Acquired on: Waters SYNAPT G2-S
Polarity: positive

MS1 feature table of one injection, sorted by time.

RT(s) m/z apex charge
582 441.297 1.0e3 1
582 908.705 5.4e2 -
582 787.621 5.4e2 -
582 199.181 5.4e2 -
582 717.560 5.1e2 -
582 392.313 5.0e2 -
582 325.212 4.3e2 -
584 513.386 6.1e3 -
584 776.623 1.6e3 1
584 493.349 9.7e2 -
584 423.322 9.2e2 -
584 439.297 6.8e2 -
584 903.739 4.7e2 -
584 783.595 4.2e2 -
584 715.480 3.8e2 -
585 482.860 2.7e3 2
585 509.323 1.4e3 -
585 719.524 6.4e2 -
585 486.503 5.9e2 -
585 813.598 4.6e2 -
585 781.581 4.2e2 -
585 738.559 4.1e2 -
586 920.690 3.2e3 -
586 469.361 1.1e3 -
586 489.286 7.1e2 -
586 816.605 6.0e2 1
586 798.558 5.3e2 -
586 561.362 4.5e2 -
586 891.669 4.0e2 -
586 773.570 3.9e2 -
586 860.634 3.7e2 -
587 876.662 3.3e3 1
587 519.405 9.8e2 2
587 550.426 4.3e2 -
588 688.483 2.0e3 -
588 510.891 7.5e2 2
588 402.358 6.6e2 -
588 747.549 5.8e2 -
588 1020.776 5.6e2 1
588 577.370 4.2e2 -
588 813.633 3.7e2 1
589 789.609 1.3e3 -
589 728.551 9.9e2 1
589 439.424 8.5e2 -
589 684.525 7.1e2 1
589 539.374 5.4e2 -
589 703.485 5.0e2 -
589 702.529 4.9e2 -
589 173.078 4.9e2 -
589 841.677 4.7e2 -
590 744.581 3.1e3 1
590 733.530 7.8e2 -
590 640.496 6.9e2 -
590 311.294 6.8e2 -
590 772.575 6.7e2 1
590 607.359 5.5e2 -
590 836.611 4.0e2 -
591 600.431 2.1e3 -
591 593.343 1.2e3 1
591 414.430 1.0e3 1
591 788.603 9.0e2 -
591 732.599 5.1e2 -
591 217.105 4.3e2 -
591 818.616 3.8e2 -
592 700.557 2.8e3 -
592 656.530 2.4e3 -
592 172.094 3.8e2 -
593 557.408 5.9e2 -
593 723.543 3.9e2 2
594 612.503 2.9e3 -
594 737.547 4.1e2 -
595 568.476 2.9e3 -
595 507.365 8.8e2 -
595 489.283 8.7e2 -
595 523.339 7.0e2 -
595 512.379 5.8e2 -
596 419.372 2.1e3 -
596 439.193 5.6e2 -
596 733.595 5.1e2 -
596 215.125 4.5e2 -
596 737.556 4.3e2 -
596 693.526 4.0e2 -
597 533.380 6.6e2 -
597 313.186 4.2e2 -
597 549.354 3.9e2 -
597 790.583 3.7e2 -
599 803.542 8.3e3 -
599 409.271 8.2e3 -
599 149.023 4.8e3 -
599 279.160 1.2e3 -
599 495.308 9.7e2 -
599 577.334 8.3e2 -
599 269.100 6.5e2 -
599 820.643 5.5e2 -
599 635.486 4.9e2 -
599 1079.825 3.7e2 -
600 548.424 1.8e3 2
600 549.420 9.4e2 -
600 920.729 4.6e2 -
600 827.625 4.3e2 -
600 428.374 4.0e2 -
601 539.910 8.6e2 2
601 793.598 8.5e2 -
601 738.571 7.3e2 -
602 668.617 5.6e3 1
602 720.526 6.7e2 -
602 742.567 5.7e2 -
602 663.454 5.1e2 1
602 510.326 4.9e2 -
602 600.467 4.5e2 -
602 677.479 4.2e2 -
602 823.311 4.1e2 -
602 732.579 3.8e2 -
603 815.651 9.7e2 1
603 732.505 9.3e2 -
603 734.541 6.4e2 -
603 719.535 6.2e2 -
603 703.547 6.2e2 1
603 350.254 5.6e2 -
603 694.632 5.5e2 -
603 701.529 5.0e2 -
603 775.619 5.0e2 -
603 326.380 4.9e2 -
603 903.737 4.8e2 -
603 420.345 4.3e2 -
603 877.654 4.1e2 1
603 551.504 4.1e2 -
603 236.167 4.1e2 -
603 484.254 3.7e2 -
604 747.553 9.6e2 1
604 801.641 4.4e2 1
604 745.541 4.3e2 -
604 481.293 4.1e2 -
604 734.530 4.0e2 -
604 788.572 3.8e2 -
605 747.563 5.3e2 -
605 761.602 3.9e2 -
605 568.476 3.9e2 -
606 752.559 4.9e2 -
606 533.319 4.0e2 -
606 105.954 3.8e2 -
607 311.295 1.2e3 -
607 621.378 9.9e2 1
607 714.586 8.5e2 1
607 485.302 5.6e2 -
607 605.399 5.2e2 -
607 813.635 3.9e2 -
607 627.429 3.9e2 -
607 783.606 3.7e2 -
608 621.365 8.0e2 -
608 919.722 4.6e2 -
609 703.495 5.1e2 -
609 709.504 3.8e2 -
609 539.355 3.8e2 -
610 512.380 4.8e2 -
610 865.679 4.0e2 -
610 427.280 3.9e2 -
611 705.504 1.1e3 -
611 732.510 1.0e3 -
611 402.357 5.4e2 -
611 517.333 5.1e2 -
611 731.581 4.0e2 -
612 338.341 3.6e3 -
612 638.607 1.3e3 1
612 733.573 4.7e2 -
612 483.220 4.4e2 -
612 1008.782 3.9e2 -
613 568.931 9.3e2 2
613 811.577 4.1e2 -
613 790.646 3.7e2 1
615 626.659 3.0e3 1
615 577.445 2.9e3 2
615 770.557 1.2e3 -
615 719.520 5.8e2 -
615 864.679 5.1e2 -
615 469.328 4.6e2 -
615 551.335 4.5e2 -
615 852.551 4.3e2 -
615 799.678 3.8e2 -
615 313.183 3.7e2 -
616 747.532 4.2e3 1
616 411.344 7.0e2 -
616 583.405 4.9e2 -
616 677.469 4.9e2 -
616 689.531 4.8e2 1
616 482.404 3.7e2 -
617 725.518 5.2e3 2
617 506.316 7.7e2 -
617 727.538 5.2e2 -
617 240.234 5.1e2 -
617 1008.795 4.8e2 1
617 776.630 4.4e2 -
617 701.525 3.9e2 -
618 703.506 7.8e3 2
618 312.324 9.7e2 -
618 701.436 8.2e2 -
619 453.440 5.4e2 1
619 795.604 4.7e2 -
620 511.354 2.1e3 1
621 473.398 2.1e3 1
